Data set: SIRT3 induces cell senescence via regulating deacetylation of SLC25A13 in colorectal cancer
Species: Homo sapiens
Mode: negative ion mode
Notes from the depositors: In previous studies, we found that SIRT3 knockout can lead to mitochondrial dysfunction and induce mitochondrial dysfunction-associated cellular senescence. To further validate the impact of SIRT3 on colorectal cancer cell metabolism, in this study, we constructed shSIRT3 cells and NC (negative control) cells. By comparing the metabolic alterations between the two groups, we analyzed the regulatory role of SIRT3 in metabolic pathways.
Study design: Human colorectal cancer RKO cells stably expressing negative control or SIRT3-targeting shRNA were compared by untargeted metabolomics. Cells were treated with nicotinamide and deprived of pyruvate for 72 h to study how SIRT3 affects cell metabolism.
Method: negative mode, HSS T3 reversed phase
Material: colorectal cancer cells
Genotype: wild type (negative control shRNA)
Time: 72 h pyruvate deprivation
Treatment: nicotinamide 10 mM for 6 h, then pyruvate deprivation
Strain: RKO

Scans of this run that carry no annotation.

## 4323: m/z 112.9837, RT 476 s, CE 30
ions <- data.frame(mz_array = c(68.9938, 69.0327, 85.0277),
  intensity_array = c(100, 28, 22))

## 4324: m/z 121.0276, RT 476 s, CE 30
ions <- data.frame(mz_array = c(61.9865, 66.0330, 69.0168, 93.0327, 94.0280, 108.0198, 121.0276),
  intensity_array = c(2, 1, 1, 1, 16, 1, 100))

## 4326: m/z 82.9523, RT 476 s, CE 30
ions <- data.frame(mz_array = c(66.9575, 81.0327, 82.9523),
  intensity_array = c(4, 1, 100))

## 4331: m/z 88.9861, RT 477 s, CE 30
ions <- data.frame(mz_array = c(60.9913, 88.9861),
  intensity_array = c(100, 55))

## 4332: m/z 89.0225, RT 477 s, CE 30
ions <- data.frame(mz_array = c(60.9913, 89.0225),
  intensity_array = c(62, 100))

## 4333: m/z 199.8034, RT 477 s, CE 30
ions <- data.frame(mz_array = c(88.9862, 103.9185, 110.9681, 162.8374, 164.8344, 199.8034),
  intensity_array = c(8, 3, 18, 63, 57, 100))

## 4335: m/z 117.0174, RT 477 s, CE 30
ions <- data.frame(mz_array = c(59.0121, 72.0073, 73.0277, 74.0229, 99.0069, 99.9240, 117.0174),
  intensity_array = c(6, 9, 100, 14, 9, 22, 25))

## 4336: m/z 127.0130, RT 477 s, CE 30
ions <- data.frame(mz_array = c(82.0279, 83.0484, 84.0435, 127.0129),
  intensity_array = c(28, 7, 21, 100))

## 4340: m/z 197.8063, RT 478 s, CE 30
ions <- data.frame(mz_array = c(103.9183, 160.8403, 162.8373, 197.8064),
  intensity_array = c(5, 34, 88, 100))

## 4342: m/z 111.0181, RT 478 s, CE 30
ions <- data.frame(mz_array = c(67.0170, 67.0281, 68.0123, 83.0120, 83.0483, 111.0181),
  intensity_array = c(1, 1, 1, 1, 1, 100))

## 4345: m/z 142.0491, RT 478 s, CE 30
ions <- data.frame(mz_array = c(68.9137, 99.0433, 99.0795, 125.0215, 142.0490),
  intensity_array = c(23, 21, 5, 4, 100))

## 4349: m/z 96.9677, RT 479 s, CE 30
ions <- data.frame(mz_array = c(78.9572, 96.9678),
  intensity_array = c(100, 19))

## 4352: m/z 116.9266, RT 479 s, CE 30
ions <- data.frame(mz_array = c(59.0120, 72.0072, 73.0277, 74.0229, 99.0069, 99.9240, 116.9267),
  intensity_array = c(4, 5, 81, 10, 8, 12, 100))

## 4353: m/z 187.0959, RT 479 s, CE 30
ions <- data.frame(mz_array = c(59.0121, 61.9866, 78.9571, 97.0637, 99.9240, 115.9188, 125.0953, 125.8713, 126.0984, 141.8664, 157.8613, 159.8771, 169.0853, 187.0959),
  intensity_array = c(5, 5, 5, 6, 8, 5, 100, 14, 7, 25, 10, 15, 6, 90))

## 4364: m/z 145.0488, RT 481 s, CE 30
ions <- data.frame(mz_array = c(59.0117, 70.0701, 83.0483, 96.8703, 99.0433, 99.0796, 101.0589, 102.0329, 102.0540, 145.0489),
  intensity_array = c(8, 13, 100, 6, 10, 15, 100, 46, 40, 59))

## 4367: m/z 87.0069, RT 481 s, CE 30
ions <- data.frame(mz_array = c(59.0119, 69.1022, 74.8864, 87.0069),
  intensity_array = c(4, 2, 2, 100))

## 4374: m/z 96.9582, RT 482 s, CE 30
ions <- data.frame(mz_array = c(78.9572, 96.9582),
  intensity_array = c(100, 13))

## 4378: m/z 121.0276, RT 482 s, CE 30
ions <- data.frame(mz_array = c(61.9867, 66.0330, 69.0157, 93.0328, 94.0279, 108.0196, 121.0276),
  intensity_array = c(2, 1, 1, 1, 18, 1, 100))

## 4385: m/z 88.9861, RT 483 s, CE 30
ions <- data.frame(mz_array = c(60.9913, 88.9862),
  intensity_array = c(100, 58))

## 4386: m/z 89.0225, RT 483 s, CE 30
ions <- data.frame(mz_array = c(60.9913, 89.0225),
  intensity_array = c(47, 100))

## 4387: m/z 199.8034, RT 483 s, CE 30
ions <- data.frame(mz_array = c(88.9862, 103.9181, 110.9681, 162.8374, 164.8344, 199.8035),
  intensity_array = c(8, 3, 12, 63, 55, 100))

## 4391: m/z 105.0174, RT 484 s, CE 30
ions <- data.frame(mz_array = c(59.0122, 72.9912, 75.0070, 87.9233, 105.0174),
  intensity_array = c(18, 48, 44, 20, 100))

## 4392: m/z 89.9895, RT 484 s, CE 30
ions <- data.frame(mz_array = c(60.9913, 61.9947, 62.9956, 88.0321, 89.9897),
  intensity_array = c(88, 73, 54, 7, 100))

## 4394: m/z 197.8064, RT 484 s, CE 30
ions <- data.frame(mz_array = c(58.0361, 78.9569, 103.9183, 107.0211, 122.8918, 124.9988, 141.9102, 149.1811, 154.0854, 160.8402, 162.8368, 181.0857, 197.8066),
  intensity_array = c(6, 9, 14, 6, 6, 7, 13, 7, 10, 28, 69, 10, 100))

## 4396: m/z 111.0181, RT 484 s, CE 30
ions <- data.frame(mz_array = c(55.0171, 67.0171, 67.0283, 68.0123, 83.0119, 111.0181),
  intensity_array = c(1, 1, 1, 2, 1, 100))

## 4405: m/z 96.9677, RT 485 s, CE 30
ions <- data.frame(mz_array = c(78.9572, 96.9678),
  intensity_array = c(100, 19))

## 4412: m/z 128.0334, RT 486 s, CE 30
ions <- data.frame(mz_array = c(52.9874, 82.0281, 85.0277, 101.0226, 128.0334),
  intensity_array = c(1, 2, 10, 4, 100))

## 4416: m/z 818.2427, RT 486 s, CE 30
ions <- data.frame(mz_array = c(135.0294, 150.0403, 267.0725, 268.0756, 282.0833),
  intensity_array = c(17, 21, 100, 6, 54))

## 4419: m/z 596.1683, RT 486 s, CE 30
ions <- data.frame(mz_array = c(50.9986, 60.0573, 71.0270, 71.0309, 78.9573, 86.0548, 98.0264, 121.1032, 134.0452, 143.0447, 150.0405, 230.9704, 272.0889, 328.0461),
  intensity_array = c(11, 10, 12, 12, 30, 12, 11, 12, 21, 18, 17, 17, 14, 100))

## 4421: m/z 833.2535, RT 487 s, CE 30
ions <- data.frame(mz_array = c(135.0293, 150.0403, 267.0724, 282.0832, 283.0904),
  intensity_array = c(5, 36, 36, 100, 6))

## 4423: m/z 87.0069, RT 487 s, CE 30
ions <- data.frame(mz_array = c(57.8833, 59.0121, 63.5319, 68.3278, 68.3318, 70.3792, 78.7654, 87.0069),
  intensity_array = c(2, 3, 2, 12, 4, 2, 2, 100))

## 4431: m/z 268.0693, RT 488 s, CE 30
ions <- data.frame(mz_array = c(135.0294, 136.0336),
  intensity_array = c(100, 77))

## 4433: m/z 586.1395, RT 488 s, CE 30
ions <- data.frame(mz_array = c(78.9572, 96.9675, 111.0182, 128.0332, 134.0452, 135.0292, 150.0404, 267.0721, 281.0885, 282.0831, 283.0854, 318.0604),
  intensity_array = c(16, 6, 7, 7, 7, 5, 34, 22, 4, 100, 6, 9))

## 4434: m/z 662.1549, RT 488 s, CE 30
ions <- data.frame(mz_array = c(78.9572, 96.9678, 125.0338, 128.0334, 146.0804, 254.0767, 275.1061, 277.1213, 309.0935, 357.0876, 389.0596, 390.0625, 564.1783, 662.1547),
  intensity_array = c(100, 21, 7, 10, 5, 6, 15, 7, 32, 35, 56, 5, 10, 99))

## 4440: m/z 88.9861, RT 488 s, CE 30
ions <- data.frame(mz_array = c(59.0120, 60.9913, 68.0132, 68.0172, 71.0119, 72.9904, 87.0069, 88.9863),
  intensity_array = c(6, 100, 28, 11, 21, 4, 18, 59))

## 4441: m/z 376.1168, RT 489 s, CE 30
ions <- data.frame(mz_array = c(74.0229, 78.9572, 96.9677, 128.0334, 138.9783, 143.0443, 160.0055, 164.0699, 179.0443, 210.0869, 254.0770, 272.0878, 288.0648, 306.0752),
  intensity_array = c(7, 48, 100, 33, 11, 59, 14, 33, 14, 14, 18, 25, 9, 63))

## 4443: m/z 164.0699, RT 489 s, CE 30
ions <- data.frame(mz_array = c(72.0073, 147.0433, 148.0466, 164.0699),
  intensity_array = c(30, 100, 8, 75))

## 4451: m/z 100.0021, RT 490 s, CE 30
ions <- data.frame(mz_array = c(57.0329, 72.9913, 73.0276, 100.0021),
  intensity_array = c(19, 100, 12, 63))

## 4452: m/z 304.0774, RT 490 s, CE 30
ions <- data.frame(mz_array = c(61.9866, 125.0333, 126.0370, 128.0333),
  intensity_array = c(100, 7, 7, 7))

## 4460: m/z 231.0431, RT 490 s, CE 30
ions <- data.frame(mz_array = c(74.0229, 84.0435, 100.0021, 123.0545, 128.0334, 130.0856, 143.1171, 147.0432, 153.0648, 164.0699, 167.0444, 185.0551, 187.1071, 187.9397),
  intensity_array = c(14, 4, 20, 15, 15, 9, 4, 20, 6, 100, 8, 54, 22, 5))

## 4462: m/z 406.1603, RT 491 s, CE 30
ions <- data.frame(mz_array = c(96.9677, 128.0335, 147.0433, 164.0699, 165.0736),
  intensity_array = c(10, 5, 14, 100, 7))

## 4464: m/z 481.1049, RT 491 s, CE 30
ions <- data.frame(mz_array = c(74.0229, 98.0593, 128.0334, 143.0443, 160.0059, 175.0165, 176.0369, 179.0444, 197.0552, 210.0868, 254.0768, 272.0877, 304.0595, 338.0468),
  intensity_array = c(9, 13, 50, 53, 9, 11, 31, 16, 10, 14, 19, 84, 100, 21))

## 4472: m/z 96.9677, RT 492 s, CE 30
ions <- data.frame(mz_array = c(78.9572, 96.9678),
  intensity_array = c(100, 18))

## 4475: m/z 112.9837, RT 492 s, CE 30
ions <- data.frame(mz_array = c(68.9939, 69.0328, 72.0071, 72.9912, 85.0275, 86.0227, 96.0071, 112.9836),
  intensity_array = c(100, 15, 8, 6, 16, 13, 20, 6))

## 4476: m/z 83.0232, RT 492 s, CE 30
ions <- data.frame(mz_array = c(66.9574, 83.0232),
  intensity_array = c(4, 100))

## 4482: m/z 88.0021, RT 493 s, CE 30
ions <- data.frame(mz_array = c(59.0120, 60.9913, 71.0119, 88.0024),
  intensity_array = c(10, 100, 29, 42))

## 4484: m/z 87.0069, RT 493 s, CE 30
ions <- data.frame(mz_array = c(59.0121, 61.9302, 71.0120, 72.9913, 87.0069),
  intensity_array = c(14, 2, 2, 2, 100))

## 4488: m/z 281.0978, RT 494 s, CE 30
ions <- data.frame(mz_array = c(61.9866, 150.0403, 218.1022),
  intensity_array = c(100, 59, 4))

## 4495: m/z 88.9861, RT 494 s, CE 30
ions <- data.frame(mz_array = c(59.0121, 60.9913, 71.0121, 87.0069, 88.9862),
  intensity_array = c(21, 100, 35, 26, 55))

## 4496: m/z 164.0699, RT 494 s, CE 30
ions <- data.frame(mz_array = c(72.0073, 78.9572, 92.0488, 96.9678, 120.0435, 136.0382, 137.0336, 147.0433, 148.0463, 164.0699),
  intensity_array = c(30, 8, 4, 11, 6, 6, 6, 100, 7, 73))

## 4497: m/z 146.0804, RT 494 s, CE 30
ions <- data.frame(mz_array = c(67.9608, 67.9647, 71.0484, 99.0433, 116.0700, 146.0803),
  intensity_array = c(7, 27, 100, 29, 6, 93))

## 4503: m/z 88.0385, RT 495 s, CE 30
ions <- data.frame(mz_array = c(59.0120, 60.9914, 71.0121, 88.0385),
  intensity_array = c(30, 100, 28, 59))

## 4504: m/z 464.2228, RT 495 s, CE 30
ions <- data.frame(mz_array = c(67.8925, 67.8965, 88.0383, 113.0337, 128.0335, 130.0855, 143.0442, 183.1120, 210.0742, 218.1023, 227.1022, 245.1132, 272.0883, 306.0744),
  intensity_array = c(11, 13, 8, 10, 14, 63, 11, 16, 21, 12, 100, 52, 8, 9))

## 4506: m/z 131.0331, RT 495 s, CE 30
ions <- data.frame(mz_array = c(87.0433, 88.0466, 113.0226, 131.0332),
  intensity_array = c(100, 5, 7, 26))

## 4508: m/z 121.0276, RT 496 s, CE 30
ions <- data.frame(mz_array = c(66.0330, 79.0283, 82.0153, 93.0327, 94.0280, 108.0197, 121.0277),
  intensity_array = c(1, 2, 1, 1, 17, 1, 100))

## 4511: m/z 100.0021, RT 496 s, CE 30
ions <- data.frame(mz_array = c(57.0329, 72.9913, 73.0276, 100.0022),
  intensity_array = c(32, 100, 14, 76))

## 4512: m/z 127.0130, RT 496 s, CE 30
ions <- data.frame(mz_array = c(58.0280, 82.0280, 83.0484, 84.0437, 85.0279, 85.0388, 86.0227, 110.0224, 127.0129),
  intensity_array = c(6, 33, 8, 12, 6, 19, 12, 8, 100))

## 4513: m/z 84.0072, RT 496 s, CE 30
ions <- data.frame(mz_array = c(57.9916, 58.9977, 68.9543, 84.0072),
  intensity_array = c(100, 14, 60, 78))

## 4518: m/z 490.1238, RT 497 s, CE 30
ions <- data.frame(mz_array = c(78.9573, 129.9214, 148.9401, 241.0035, 271.0137, 272.0191, 306.0757, 490.1197),
  intensity_array = c(8, 27, 4, 7, 100, 14, 4, 5))

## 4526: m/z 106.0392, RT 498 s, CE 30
ions <- data.frame(mz_array = c(64.0049, 64.0176, 65.0127, 65.9967, 106.0392),
  intensity_array = c(6, 10, 31, 22, 100))
